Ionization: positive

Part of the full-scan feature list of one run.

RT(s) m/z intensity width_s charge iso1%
254 445.084 4.1e2 4 - -
254 463.085 3.3e3 3 - -
254 464.095 1.1e3 3 1 25
256 237.184 8.8e1 4 - -
256 648.035 2.2e2 5 - -
257 598.354 2.0e2 3 2 79
257 595.083 7.9e3 2 - -
257 597.134 2.5e3 3 - -
257 433.087 7.6e2 3 - -
257 598.129 6.2e2 3 1 21
257 434.098 2.2e2 5 1 25
257 1242.128 2.1e2 4 1 100
257 596.676 2.0e2 2 - -
257 1784.317 1.2e2 2 - -
257 1189.217 1.0e2 3 1 59
258 597.357 1.8e2 5 - -
258 649.037 1.9e2 6 - -
258 479.091 8.7e1 5 - -
260 480.196 4.0e2 3 - -
261 579.132 4.9e2 3 1 33
262 239.121 1.7e2 3 - -
262 741.155 9.2e1 3 - -
263 197.078 2.1e2 3 - -
263 395.077 1.2e2 3 - -
263 327.145 8.8e1 3 - -
263 757.140 2.3e3 3 1 35
263 179.070 2.8e2 3 - -
263 105.037 1.5e2 4 - -
264 492.086 1.1e2 3 - -
264 655.141 2.4e2 3 - -
265 787.148 2.5e3 3 1 38
265 463.095 2.6e2 3 1 22
265 679.045 1.5e2 3 1 33
265 626.139 4.2e3 3 1 34
265 678.037 1.7e2 3 - -
265 482.210 1.5e2 3 1 34
265 647.116 1.2e2 3 - -
267 535.107 1.5e3 4 1 28
268 480.195 2.4e2 3 1 32
269 736.694 9.1e1 4 3 113
270 482.211 1.5e2 3 - -
271 332.186 3.3e2 3 1 25
273 433.079 2.7e3 3 - -
273 434.093 8.9e2 3 1 26
273 415.081 1.4e2 3 - -
274 609.145 4.0e2 3 1 30
276 579.131 2.2e2 3 1 30
278 347.154 1.8e2 3 - -
279 503.159 6.0e2 3 1 29
279 741.131 1.3e2 4 1 40
279 593.114 1.1e2 4 - -
280 757.139 1.4e2 3 1 45
280 323.118 1.2e2 3 - -
282 429.092 1.1e3 4 - -
282 430.100 3.1e2 4 - -
282 915.156 2.6e2 3 1 56
282 947.087 1.8e2 2 1 43
282 1393.159 1.4e2 3 - -
282 946.084 1.4e2 3 - -
282 469.085 1.2e2 4 - -
282 411.083 9.4e1 3 - -
282 327.072 1.4e2 3 - -
283 463.087 2.8e3 3 - -
283 464.096 8.8e2 4 1 27
284 639.142 2.0e2 3 1 36
285 669.121 2.2e2 3 1 41
285 271.052 2.4e2 2 1 16
285 433.094 1.0e2 4 - -
286 433.089 1.0e2 4 1 28
286 479.089 1.0e2 3 - -
287 577.116 1.2e2 5 - -
290 801.161 2.9e3 3 1 39
291 459.102 4.6e2 3 1 29
291 1293.242 2.5e2 3 1 73
291 975.172 2.3e2 3 1 56
291 741.146 2.5e3 4 1 38
291 332.067 1.4e3 4 - -
291 969.188 4.7e2 3 1 58
291 1233.224 2.2e2 3 1 62
291 991.163 1.3e2 3 1 64
292 493.083 4.8e3 2 - -
292 477.100 3.7e3 4 1 43
292 331.048 3.5e3 2 - -
292 494.097 2.2e3 4 - -
292 333.079 3.9e2 4 - -
292 495.111 7.2e2 4 1 17
292 985.181 1.6e2 3 - -
293 1263.230 5.9e2 3 1 64
293 772.157 3.1e3 4 1 32
295 360.211 3.2e2 3 1 24
295 655.141 2.5e2 4 1 37
295 463.096 6.2e2 3 - -
296 301.057 8.4e2 3 1 21
297 515.119 1.9e3 3 1 30
297 677.160 3.5e2 3 1 35
297 712.194 1.4e2 4 - -
297 717.146 1.0e2 3 - -
298 579.131 1.2e2 3 - -
299 347.064 1.1e2 3 - -
299 671.142 1.5e2 5 1 44
300 595.130 9.8e1 13 - -
301 510.204 1.0e2 3 - -
302 639.146 1.2e3 3 1 34
302 360.215 2.0e2 3 - -
302 569.275 1.3e2 3 2 68
303 609.139 6.5e2 3 - -
305 347.061 3.9e2 3 - -
305 509.098 3.6e2 3 - -
305 578.118 2.7e2 3 1 33
306 577.116 7.9e2 4 1 32
306 447.157 3.7e2 3 - -
306 307.092 1.9e2 3 - -
306 653.128 1.1e2 3 - -
306 425.182 1.1e2 3 - -
306 127.042 9.4e1 3 - -
306 289.082 9.2e1 3 - -
307 478.093 1.1e2 3 - -
307 463.122 9.7e1 4 - -
307 741.147 1.1e3 3 1 42
308 569.147 1.8e2 4 - -
309 801.162 1.5e2 3 1 48
310 771.155 7.4e2 4 1 42
311 535.074 1.3e2 4 1 35
312 503.161 3.6e2 3 - -
312 520.164 1.3e2 4 - -
314 331.068 1.3e2 7 1 20
314 579.097 1.2e2 4 1 41
315 741.136 1.3e2 4 - -
318 493.094 3.3e3 2 1 34
318 985.186 3.8e2 3 - -
319 689.158 2.5e2 4 1 41
319 463.097 7.4e2 3 1 25
320 515.122 2.1e2 3 - -
322 653.127 2.2e2 3 1 42
331 493.105 4.1e2 5 1 29
331 719.162 6.9e3 4 1 40
331 760.154 1.8e2 3 1 64
332 515.118 2.4e3 4 1 33
332 754.198 1.0e3 4 1 40
332 689.157 4.9e2 4 1 41
332 759.153 4.7e2 4 1 32
332 1455.313 4.4e2 3 1 76
332 831.104 2.4e2 4 1 52
332 764.130 2.0e2 3 2 63
332 514.115 1.8e2 4 - -
332 1251.268 1.7e2 3 - -
332 736.163 1.5e2 3 - -
332 1495.310 1.3e2 3 1 61
332 1490.353 1.2e2 2 - -
332 1133.199 1.2e2 3 1 52
332 923.211 1.2e2 2 1 46
332 775.125 1.1e2 3 1 41
332 737.182 8.9e1 3 - -
332 1527.233 8.4e1 3 - -
332 759.159 4.3e2 4 1 34
338 659.147 1.5e2 4 1 47
342 451.121 8.9e1 5 - -
342 586.229 1.0e2 3 - -
343 689.157 4.1e2 3 1 37
343 515.213 1.6e2 3 - -
344 579.087 5.0e3 4 - -
344 580.099 1.9e3 4 1 30
344 1157.160 3.1e2 3 1 54
344 578.088 1.7e2 4 - -
344 673.030 1.1e2 4 1 65
344 611.083 1.1e2 4 1 35
346 549.085 1.8e3 4 1 31
348 1429.079 1.5e2 3 - -
350 745.143 5.8e2 3 1 38
354 775.150 2.8e3 3 1 37
354 727.136 2.5e2 3 1 43
354 515.216 1.2e2 4 1 31
359 745.140 7.4e2 3 1 35
359 461.173 1.8e2 3 - -
359 456.220 1.0e2 3 - -
359 805.155 2.7e2 3 - -
364 775.148 2.4e3 3 1 37
364 727.134 2.9e2 4 - -
364 579.089 9.9e1 4 - -
367 629.084 9.0e1 4 - -
376 803.137 8.9e1 3 - -
425 331.065 6.8e2 4 1 22
426 527.118 2.0e2 4 - -
429 195.134 2.2e2 4 - -
429 294.207 1.3e2 5 - -
429 383.132 1.2e2 4 - -
430 275.188 7.9e2 4 - -
430 351.196 5.8e2 4 1 24
430 293.199 5.7e2 4 - -
430 711.323 4.2e2 3 1 32
430 276.196 2.1e2 3 - -
430 364.117 1.9e2 4 1 25
430 149.134 9.2e1 4 - -
430 266.050 8.8e1 5 - -
430 710.321 4.4e2 3 - -
438 527.121 1.9e2 5 1 38
438 527.126 2.0e2 5 1 36
452 165.127 9.9e1 3 - -
455 714.346 7.1e2 3 1 67
455 717.353 2.4e2 3 1 45
455 149.133 1.2e2 3 - -
455 385.150 1.2e2 4 - -
456 295.214 6.1e2 4 1 22
456 353.212 5.9e2 3 1 28
456 195.134 3.8e2 3 - -
456 277.206 3.8e2 4 1 18
456 307.077 1.2e2 3 1 20
456 266.054 1.1e2 4 - -
461 482.208 1.6e2 3 - -
462 179.141 2.9e2 4 1 18
462 161.133 2.5e2 3 1 14
462 197.152 8.9e1 4 - -
462 279.087 8.5e1 5 - -
471 158.963 1.3e2 326 1 11
485 505.196 1.9e2 4 - -
485 393.087 1.5e2 4 - -
485 576.116 1.3e2 4 1 53
485 545.189 8.6e1 3 - -
485 540.227 8.5e1 3 - -
533 275.191 1.1e2 3 - -
546 790.318 2.1e2 4 1 52
546 387.151 1.9e3 3 - -
546 409.141 4.6e2 4 1 25
546 795.273 2.9e2 4 1 38
546 432.215 2.4e2 7 1 30
546 466.196 2.3e2 3 - -
546 474.220 2.3e2 5 1 35
546 121.068 2.0e2 4 - -
546 389.164 1.6e2 4 - -
546 405.195 1.2e2 3 - -
546 425.113 9.1e1 4 - -
546 281.092 8.7e1 4 - -
546 486.069 8.5e1 5 - -
547 388.162 7.0e2 4 1 18
547 404.186 4.4e2 4 - -
547 105.075 3.0e2 4 1 10
547 790.325 2.3e2 4 1 47
547 418.201 2.2e2 7 1 29
547 267.115 1.7e2 4 - -
547 827.205 8.8e1 3 1 47
586 1179.287 1.1e2 7 2 75
593 183.079 1.1e2 4 - -
604 415.193 1.5e2 5 - -
604 460.244 1.2e2 5 - -
607 318.287 9.3e1 5 - -
610 337.222 1.0e2 3 - -
619 730.232 2.4e2 6 - -
619 261.213 1.7e2 4 - -
619 699.305 9.3e2 5 1 36
619 353.251 7.9e2 5 1 30
619 694.351 4.3e2 5 1 41
619 497.281 3.6e2 5 1 31
619 704.280 1.3e2 4 - -
619 677.329 1.2e2 4 1 38
619 705.784 1.1e2 3 2 91
620 659.321 3.6e2 5 1 38
620 335.243 1.6e2 4 - -
620 367.128 1.7e2 6 2 31
620 731.237 1.5e2 6 1 46
620 366.133 9.6e1 4 - -
624 381.247 8.5e1 6 1 27
626 476.254 2.4e2 6 - -
627 476.248 2.6e2 6 - -
629 518.290 8.8e2 5 1 33
635 706.280 2.6e2 2 2 56
635 243.205 1.2e2 5 - -
635 353.244 1.8e3 4 - -
635 730.231 5.1e2 6 1 59
635 704.280 2.9e2 6 2 78
635 497.279 2.6e2 5 1 34
635 659.316 2.5e2 4 - -
635 367.130 1.8e2 7 2 38
635 1042.438 1.5e2 4 2 86
635 722.383 1.3e2 4 - -
635 1406.542 1.0e2 4 1 90
636 699.304 2.1e3 6 1 36
636 694.350 1.3e3 5 1 40
636 705.280 4.4e2 5 2 64
636 1375.600 4.3e2 5 1 65
636 261.213 4.1e2 5 1 24
636 335.243 2.9e2 6 1 28
636 515.291 2.7e2 6 1 28
636 677.327 2.0e2 5 1 36
636 1353.620 1.8e2 4 1 79
636 1370.650 1.6e2 5 1 74
636 1381.084 9.2e1 4 2 123
636 354.256 5.8e2 6 1 19
636 708.360 2.7e2 5 1 40
636 1042.427 1.4e2 5 2 105
637 706.778 1.4e2 3 2 75
637 702.295 1.2e2 4 - -
640 476.247 1.1e3 6 1 28
644 518.287 2.1e3 6 1 33
649 520.239 2.5e2 5 1 29
659 277.202 8.2e2 7 - -
659 577.239 1.5e2 5 1 33
659 278.212 2.2e2 7 - -
667 334.229 9.4e1 5 - -
668 333.228 4.1e2 5 1 25
668 487.219 9.6e1 7 - -
674 478.262 8.7e2 7 1 28
677 520.301 2.5e3 7 1 34
677 579.245 4.4e2 7 1 32
677 635.159 1.3e2 6 - -
677 561.235 9.2e1 6 1 36
677 633.159 1.1e2 5 - -
681 537.269 3.6e2 7 - -
681 261.214 1.0e2 6 - -
682 497.279 1.8e2 6 - -
682 532.317 9.0e1 6 - -
682 353.252 4.2e2 7 1 28
682 522.250 2.9e2 5 1 32
682 538.273 1.2e2 8 - -
685 701.321 1.4e2 7 1 36
687 259.200 9.8e1 6 1 20
687 487.216 7.0e2 6 1 30
687 527.207 2.1e2 7 1 32
687 1009.422 1.3e2 4 1 47
687 334.231 9.6e1 3 - -
688 479.263 9.5e2 7 1 22
688 487.214 6.7e2 5 1 32
688 333.227 4.2e2 6 1 26
688 982.462 4.2e2 4 1 54
688 469.208 4.0e2 6 1 31
688 505.220 1.4e2 4 1 33
688 460.254 1.2e2 8 - -
689 478.256 2.8e3 7 - -
689 335.245 2.8e2 7 1 29
690 955.497 1.4e2 6 1 55
690 500.245 8.6e1 5 - -
691 997.545 2.2e2 4 1 62
691 542.286 2.6e2 6 - -
691 1039.580 2.6e2 4 1 57
691 452.217 1.6e2 6 - -
692 522.313 5.7e2 7 1 24
692 1039.591 2.4e2 6 1 60
692 521.303 2.3e3 7 - -
692 635.159 1.1e2 6 - -
693 412.187 9.2e1 6 - -
693 520.289 4.8e3 5 - -
693 1057.547 1.9e2 4 - -
694 579.243 4.8e2 6 1 42
694 545.751 9.9e1 4 - -
694 579.247 4.4e2 4 1 46
696 569.203 1.2e2 7 - -
696 537.266 1.2e3 7 - -
696 546.326 2.6e2 5 - -
697 354.255 4.4e2 7 1 18
697 800.374 1.4e2 5 2 75
697 511.218 8.8e1 7 - -
697 353.247 1.4e3 7 - -
697 1051.529 7.8e2 6 1 59
697 532.315 4.4e2 7 1 38
697 542.242 1.3e2 3 - -
697 243.207 9.2e1 3 - -
698 538.272 3.9e2 7 1 36
698 261.215 3.6e2 8 1 22
698 543.245 2.4e2 5 2 53
698 497.280 2.2e2 7 - -
698 560.342 2.2e2 6 - -
698 544.247 1.5e2 6 - -
698 515.290 1.3e2 6 1 36
698 547.332 1.0e2 5 - -
698 568.198 1.3e2 5 - -
700 597.266 9.4e1 7 1 34
701 337.261 1.3e2 7 1 29
706 522.251 4.7e2 6 1 31
707 279.224 2.0e2 7 1 28
710 454.269 1.4e2 7 - -
711 497.317 9.7e1 3 1 28
712 471.225 1.0e2 7 - -
712 507.243 1.2e2 6 1 39
713 496.310 3.7e2 7 1 31
713 489.232 2.6e2 6 1 29
713 335.245 2.0e2 7 1 26
713 529.221 9.0e1 5 - -
728 454.265 9.1e2 7 1 26
729 579.255 2.5e2 7 1 35
729 597.262 1.0e2 7 1 55
732 496.304 2.3e3 7 1 32
736 522.323 4.2e2 7 1 27
750 480.282 1.5e2 7 1 29
751 523.325 3.5e2 7 - -
753 522.321 1.2e3 7 - -
775 337.260 2.9e2 8 1 24
775 509.255 8.6e1 8 - -
803 353.254 1.9e2 5 1 28
808 337.263 1.2e2 4 - -
809 491.249 1.6e2 10 1 30
809 473.240 1.2e2 11 - -
809 337.259 1.2e2 16 1 28
810 509.259 9.5e1 10 - -
810 270.088 9.1e1 11 - -
811 483.245 1.4e2 9 - -
811 311.243 7.9e2 9 - -
811 465.234 3.6e2 9 1 27
811 505.221 2.5e2 10 1 27
811 539.155 1.5e2 6 1 38
812 447.226 2.6e2 10 1 32
812 312.250 1.9e2 10 1 20
